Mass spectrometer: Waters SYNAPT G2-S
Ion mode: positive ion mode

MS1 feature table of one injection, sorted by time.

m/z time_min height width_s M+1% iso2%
767.096 3.06 3.6e2 6 - -
507.994 3.06 2.2e2 4 - -
219.054 3.06 7.3e1 4 - -
177.127 3.06 1.0e2 1 - -
70.065 3.06 7.0e1 2 - -
177.123 3.06 2.2e2 1 - -
121.038 3.06 1.2e2 3 - -
126.076 3.06 1.1e2 5 - -
187.122 3.06 9.2e1 3 - -
113.949 3.07 5.5e1 3 - -
296.952 3.08 1.6e2 6 - -
775.596 3.09 3.6e2 3 - -
768.103 3.09 2.4e2 6 - -
338.961 3.09 2.1e2 4 - -
198.972 3.09 1.5e2 8 - -
128.952 3.10 2.1e2 5 - -
301.070 3.10 1.6e2 3 - -
199.177 3.10 1.3e2 9 - -
261.122 3.12 8.9e1 4 - -
139.050 3.14 1.2e2 2 - -
403.533 3.14 1.0e2 6 - -
122.059 3.14 1.7e2 8 - -
161.093 3.14 1.6e2 4 - -
177.127 3.14 1.4e2 3 - -
767.599 3.14 2.4e2 3 - -
765.085 3.14 1.2e2 4 - -
262.974 3.14 1.1e2 3 - -
130.930 3.17 8.5e1 4 - -
210.107 3.17 7.9e1 4 - -
507.993 3.18 2.2e2 5 - -
154.931 3.18 1.2e2 6 - -
125.024 3.19 2.0e2 8 - -
219.052 3.20 1.2e2 5 - -
156.963 3.20 1.1e2 7 - -
775.605 3.20 1.6e2 5 - -
99.977 3.20 1.3e2 1 - -
143.016 3.20 9.7e1 7 - -
214.951 3.20 3.6e2 3 - -
101.007 3.20 2.3e2 2 - -
170.124 3.20 1.5e2 1 - -
413.257 3.20 9.4e1 4 - -
84.994 3.21 1.2e2 1 - -
187.122 3.21 1.2e2 3 - -
157.038 3.21 1.1e2 2 - -
158.010 3.21 1.7e2 2 - -
182.186 3.22 1.6e2 2 - -
150.110 3.22 3.5e2 3 - -
170.092 3.23 1.0e2 3 - -
142.033 3.24 1.7e2 10 - -
128.951 3.24 1.4e2 1 - -
775.100 3.24 3.0e2 4 - -
171.146 3.25 3.3e2 2 - -
775.591 3.25 4.1e1 2 - -
214.949 3.26 3.7e2 2 - -
767.592 3.26 2.8e2 2 - -
130.931 3.26 7.7e1 11 - -
384.557 3.26 2.5e2 6 - -
775.087 3.28 1.0e2 3 - -
359.094 3.28 9.0e1 3 - -
126.077 3.28 6.0e1 2 - -
161.094 3.28 2.0e2 3 - -
197.123 3.28 1.4e2 4 - -
198.973 3.29 2.0e2 5 - -
219.170 3.29 7.8e1 5 - -
170.125 3.30 1.8e2 11 - -
338.958 3.30 1.7e2 2 - -
786.086 3.30 9.5e1 5 - -
296.951 3.30 7.3e1 2 - -
116.985 3.30 7.2e1 2 - -
111.091 3.31 2.6e2 5 - -
128.952 3.31 1.9e2 3 - -
158.993 3.31 1.2e2 8 - -
775.610 3.32 1.1e2 1 - -
775.099 3.32 3.3e2 2 51 -
177.124 3.32 1.8e2 10 - -
187.124 3.32 9.2e1 6 - -
240.980 3.32 2.9e2 5 - -
157.039 3.32 2.7e2 5 - -
212.932 3.32 9.9e1 6 - -
428.022 3.34 2.0e2 5 - -
171.146 3.34 2.8e2 4 - -
255.974 3.34 9.1e1 4 - -
172.941 3.38 2.7e2 4 - -
99.978 3.38 1.9e2 10 - -
219.054 3.38 1.2e2 4 - -
768.104 3.38 2.5e2 6 - -
125.023 3.38 2.2e2 6 - -
240.986 3.38 1.9e2 5 - -
261.123 3.38 1.3e2 5 - -
89.069 3.39 7.2e1 4 - -
159.056 3.40 2.6e2 4 - -
767.600 3.41 1.8e2 7 - -
199.177 3.41 1.2e2 1 - -
133.063 3.41 1.0e2 4 - -
129.101 3.41 1.2e2 6 - -
172.940 3.41 3.4e2 5 - -
170.124 3.41 1.4e2 4 - -
254.942 3.41 1.3e2 1 - -
177.127 3.43 8.3e1 5 - -
142.032 3.43 1.5e2 13 - -
143.017 3.43 1.3e2 8 - -
126.020 3.44 3.2e2 3 - -
104.990 3.44 1.6e2 9 - -
240.980 3.45 2.4e2 7 - -
767.094 3.45 3.5e2 11 - -
128.951 3.45 2.4e2 4 - -
102.966 3.46 1.9e2 6 - -
132.100 3.46 8.6e1 8 - -
175.051 3.47 1.1e2 2 - -
768.115 3.47 9.7e1 3 - -
767.604 3.48 2.6e2 2 - -
384.559 3.48 2.1e2 2 - -
775.090 3.49 2.0e2 2 - -
158.993 3.50 1.2e2 3 - -
199.176 3.50 1.2e2 4 - -
220.966 3.50 6.7e1 4 - -
101.007 3.50 1.5e2 4 - -
210.108 3.50 1.5e2 10 - -
159.058 3.50 6.7e1 3 - -
177.124 3.51 2.1e2 6 - -
157.972 3.51 1.1e2 3 - -
214.949 3.52 2.9e2 7 - -
125.023 3.52 1.5e2 3 - -
83.997 3.52 1.4e2 15 - -
341.087 3.52 6.7e1 3 - -
775.102 3.53 1.5e2 3 - -
775.590 3.56 2.1e2 5 98 -
212.933 3.56 1.0e2 5 - -
187.123 3.56 7.6e1 6 - -
428.033 3.59 3.0e2 6 - -
154.930 3.59 1.2e2 3 - -
786.084 3.59 8.5e1 5 - -
161.093 3.61 1.4e2 11 - -
219.052 3.61 1.2e2 4 - -
99.978 3.61 8.9e1 2 - -
767.601 3.62 3.4e2 3 - -
149.021 3.62 2.7e2 6 - -
197.127 3.63 9.5e1 5 - -
261.119 3.63 8.9e1 5 - -
157.040 3.64 2.6e2 4 - -
136.931 3.64 1.8e2 3 - -
769.107 3.64 1.2e2 2 - -
778.591 3.64 1.2e2 2 - -
384.556 3.65 3.0e2 6 - -
126.020 3.65 2.1e2 3 - -
157.971 3.65 1.3e2 4 - -
199.176 3.67 1.5e2 1 - -
403.529 3.67 1.8e2 2 - -
240.982 3.68 3.1e2 10 - -
507.997 3.68 1.7e2 3 - -
101.007 3.69 2.0e2 2 - -
99.978 3.69 1.3e2 2 - -
281.093 3.69 1.1e2 6 - -
768.088 3.70 1.8e2 3 - -
790.082 3.70 9.2e1 4 - -
257.963 3.70 8.1e1 8 - -
171.146 3.73 3.1e2 6 - -
177.124 3.73 1.9e2 4 - -
210.107 3.73 1.7e2 5 - -
199.177 3.73 6.7e1 4 - -
139.048 3.74 2.0e2 3 - -
262.973 3.74 1.4e2 3 - -
125.024 3.74 2.0e2 17 - -
122.058 3.74 1.1e2 4 - -
385.058 3.75 2.3e2 4 - -
765.082 3.75 1.0e2 8 - -
255.976 3.75 8.8e1 4 - -
149.021 3.76 2.9e2 31 - -
83.997 3.76 1.5e2 8 - -
187.124 3.76 9.3e1 7 - -
721.588 3.76 8.7e1 9 - -
159.058 3.77 2.3e2 5 - -
769.100 3.77 1.4e2 7 - -
170.125 3.79 1.8e2 11 - -
214.952 3.80 2.7e2 9 - -
195.117 3.80 2.3e2 4 - -
84.994 3.80 1.5e2 16 - -
121.038 3.80 1.1e2 9 - -
183.109 3.81 3.6e2 6 - -
338.959 3.81 2.4e2 4 - -
136.059 3.82 3.6e2 5 - -
177.126 3.82 2.3e2 3 - -
779.090 3.82 8.6e1 4 - -
101.007 3.82 2.1e2 6 - -
187.138 3.82 1.7e2 4 - -
722.097 3.83 1.3e2 4 - -
142.033 3.84 2.8e2 8 - -
132.100 3.84 1.3e2 10 - -
778.063 3.84 7.6e1 5 - -
776.102 3.85 2.3e2 3 - -
122.059 3.86 1.2e2 4 - -
281.089 3.86 9.9e1 3 - -
729.584 3.87 2.5e2 3 - -
786.092 3.87 1.6e2 3 - -
216.945 3.89 8.7e1 2 - -
184.115 3.89 8.0e1 3 - -
150.110 3.89 3.2e2 10 - -
257.961 3.89 1.4e2 4 - -
730.597 3.89 1.3e2 4 - -
429.026 3.89 8.1e1 4 - -
136.929 3.91 1.7e2 12 - -
766.591 3.92 2.5e2 4 - -
128.951 3.92 2.2e2 9 - -
403.525 3.92 1.9e2 2 - -
765.075 3.92 1.8e2 7 - -
789.074 3.92 1.1e2 6 - -
102.967 3.92 8.6e1 4 - -
187.122 3.94 1.1e2 6 - -
775.596 3.96 3.4e2 3 - -
240.982 3.96 2.8e2 4 - -
214.952 4.00 2.0e2 10 - -
157.040 4.00 3.0e2 6 - -
766.098 4.00 2.3e2 4 - -
171.147 4.01 3.2e2 33 - -
183.110 4.02 3.7e2 5 - -
776.599 4.04 1.7e2 19 - -
776.086 4.06 2.2e2 8 - -
838.022 4.08 2.2e2 17 - -
838.509 4.08 2.2e2 16 - -
820.047 4.08 2.1e2 17 - -
1077.072 4.10 2.4e2 12 - -
533.078 4.14 3.7e2 7 - -
537.029 4.14 3.5e2 11 - -
801.050 4.14 3.5e2 9 37 -
417.154 4.14 3.5e2 11 - -
330.052 4.14 3.5e2 15 - -
1050.758 4.14 3.3e2 11 - -
777.081 4.14 2.3e2 18 - -
830.042 4.14 2.2e2 13 - -
1042.432 4.14 2.0e2 13 155 -
792.087 4.14 1.9e2 11 - -
573.583 4.14 1.9e2 11 - -
1059.755 4.14 1.7e2 15 - -
1048.092 4.14 1.3e2 17 - -
575.572 4.17 3.7e2 9 - -
811.052 4.17 3.6e2 12 72 -
1069.734 4.17 3.5e2 14 - -
539.042 4.17 3.1e2 9 - -
592.047 4.17 3.1e2 12 - -
818.032 4.17 2.9e2 11 - -
1055.094 4.17 2.9e2 14 - -
812.044 4.17 2.5e2 12 - -
170.126 4.17 2.4e2 18 - -
1128.151 4.17 2.4e2 13 - -
788.568 4.17 2.2e2 16 - -
1057.759 4.17 2.1e2 18 132 -
341.086 4.17 2.1e2 12 - -
1057.090 4.17 1.9e2 12 - -
381.077 4.22 3.1e2 20 - -
122.058 4.22 1.4e2 23 - -
199.177 4.22 8.8e1 20 - -
1070.408 4.25 2.7e2 16 - -
384.552 4.25 2.0e2 20 - -
799.554 4.25 1.4e2 15 - -
539.708 4.25 1.2e2 16 - -
1077.730 4.28 2.6e2 18 - -
839.006 4.28 1.8e2 15 - -
841.020 4.30 2.6e2 7 - -
102.967 4.32 2.6e2 19 - -
838.004 4.32 1.9e2 16 - -
788.111 4.32 1.3e2 14 - -
830.029 4.34 3.4e2 26 - -
537.370 4.34 2.0e2 22 - -
101.007 4.34 1.5e2 18 - -
544.696 4.34 1.0e2 9 - -
187.143 4.37 2.9e2 8 - -
375.550 4.37 2.3e2 9 - -
846.009 4.37 1.7e2 13 - -
838.522 4.37 1.5e2 10 - -
816.522 4.37 1.5e2 12 - -
785.063 4.37 1.4e2 9 - -
774.104 4.42 2.1e2 10 - -
828.011 4.42 1.3e2 11 - -
819.538 4.44 3.2e2 3 - -
775.604 4.44 2.5e2 6 79 -
1124.168 4.44 1.7e2 7 - -
426.565 4.45 2.0e2 16 - -
827.029 4.47 3.1e2 31 - -
749.095 4.47 2.7e2 12 - -
348.062 4.47 1.9e2 11 - -
809.058 4.47 1.8e2 8 - -
240.980 4.47 1.8e2 10 - -
746.084 4.50 3.6e2 11 - -
183.108 4.50 3.6e2 16 - -
794.068 4.50 3.1e2 11 - -
775.094 4.50 2.3e2 7 - -
187.140 4.52 3.4e2 12 - -
365.101 4.54 3.3e2 19 - -
819.045 4.54 2.6e2 11 - -
757.081 4.54 2.0e2 10 72 -
802.062 4.54 1.8e2 10 - -
170.125 4.54 1.8e2 11 - -
811.559 4.54 1.7e2 12 - -
197.125 4.55 1.9e2 11 - -
429.027 4.57 2.4e2 6 - -
800.077 4.57 2.1e2 8 - -
808.543 4.57 1.0e2 8 - -
798.055 4.57 9.2e1 9 - -
688.141 4.59 2.2e2 11 - -
384.557 4.64 3.2e2 6 - -
790.084 4.64 2.5e2 7 - -
805.034 4.64 1.4e2 12 - -
158.009 4.67 2.2e2 17 - -
132.100 4.68 1.5e2 20 - -
281.092 4.70 1.4e2 13 - -
125.024 4.72 1.9e2 11 - -
827.018 4.72 1.3e2 8 - -
197.124 4.73 1.4e2 6 - -
206.134 4.73 1.3e2 12 - -
564.575 4.74 2.4e2 8 52 -
599.187 4.74 2.2e2 7 - -
187.122 4.74 1.3e2 9 - -
805.053 4.74 1.2e2 7 - -
828.016 4.76 2.1e2 11 - -
679.148 4.76 1.2e2 9 - -
133.061 4.76 1.0e2 5 - -
157.972 4.77 2.2e2 7 - -
157.041 4.77 1.9e2 18 - -
1026.213 4.77 1.3e2 12 - -
102.967 4.79 2.2e2 16 - -
787.076 4.79 1.1e2 12 - -
101.007 4.83 1.7e2 9 - -
210.110 4.84 1.7e2 8 - -
122.058 4.84 9.5e1 5 - -
578.580 4.86 2.0e2 8 - -
789.081 4.86 1.9e2 6 - -
779.588 4.86 1.7e2 2 - -
743.106 4.86 1.4e2 8 - -
327.064 4.86 1.2e2 3 - -
790.071 4.86 1.3e2 7 - -
512.072 4.87 1.5e2 8 - -
154.120 4.87 1.3e2 13 - -
150.110 4.88 3.2e2 9 - -
794.065 4.88 1.3e2 4 - -
338.961 4.88 1.2e2 6 - -
507.994 4.89 3.2e2 16 - -
142.032 4.91 2.2e2 11 - -
341.085 4.91 1.2e2 5 - -
121.037 4.91 8.6e1 5 - -
177.125 4.91 2.5e2 5 - -
786.566 4.91 2.0e2 6 - -
511.734 4.91 1.9e2 5 - -
828.511 4.91 1.6e2 7 - -
262.977 4.92 1.2e2 7 - -
790.083 4.92 1.2e2 4 - -
187.139 4.94 1.9e2 7 - -
305.088 4.95 1.9e2 6 - -
197.126 4.95 1.8e2 13 - -
195.034 4.95 8.0e1 7 - -
305.083 4.96 2.5e2 7 - -
170.126 4.96 2.4e2 13 - -
126.020 4.96 2.1e2 3 - -
343.041 4.96 1.8e2 3 - -
170.093 4.97 2.1e2 8 - -
214.953 4.97 1.6e2 6 - -
301.070 4.97 9.0e1 5 - -
779.076 4.97 8.6e1 6 - -
240.982 4.98 3.4e2 11 - -
827.017 4.98 1.9e2 7 - -
210.107 4.99 1.5e2 8 - -
338.964 4.99 1.2e2 7 - -
182.187 5.00 2.0e2 6 - -
365.097 5.00 1.6e2 8 - -
341.085 5.03 2.9e2 4 - -
552.678 5.03 1.7e2 10 - -
768.595 5.04 2.3e2 5 - -
83.998 5.04 2.2e2 5 - -
384.561 5.04 2.2e2 4 - -
111.090 5.06 3.0e2 9 - -
159.056 5.06 1.4e2 6 - -
829.000 5.06 2.7e2 9 - -
206.135 5.06 1.4e2 12 - -
217.100 5.07 3.5e2 29 - -
219.054 5.07 1.5e2 8 - -
130.930 5.07 9.1e1 4 - -
403.529 5.08 2.1e2 7 - -
214.949 5.09 3.5e2 4 - -
767.582 5.09 2.2e2 8 - -
158.011 5.09 2.1e2 11 - -
778.094 5.10 2.6e2 9 59 -
507.986 5.10 1.8e2 8 - -
783.076 5.10 2.2e2 7 - -
177.124 5.12 1.6e2 12 - -
301.070 5.12 9.2e1 2 - -
199.177 5.13 9.3e1 5 - -
156.967 5.14 2.0e2 4 - -
125.022 5.14 1.3e2 6 - -
116.985 5.14 1.1e2 4 - -
553.592 5.15 1.2e2 7 - -
121.036 5.15 5.6e1 7 - -
142.032 5.16 2.8e2 5 - -
102.967 5.16 2.7e2 4 - -
101.007 5.16 1.6e2 11 - -
217.102 5.16 1.2e2 6 - -
172.941 5.17 2.0e2 12 - -
769.107 5.18 2.4e2 6 - -
341.089 5.18 1.6e2 6 - -
83.997 5.18 1.6e2 7 - -
222.109 5.18 1.2e2 15 - -
111.091 5.20 2.8e2 6 - -
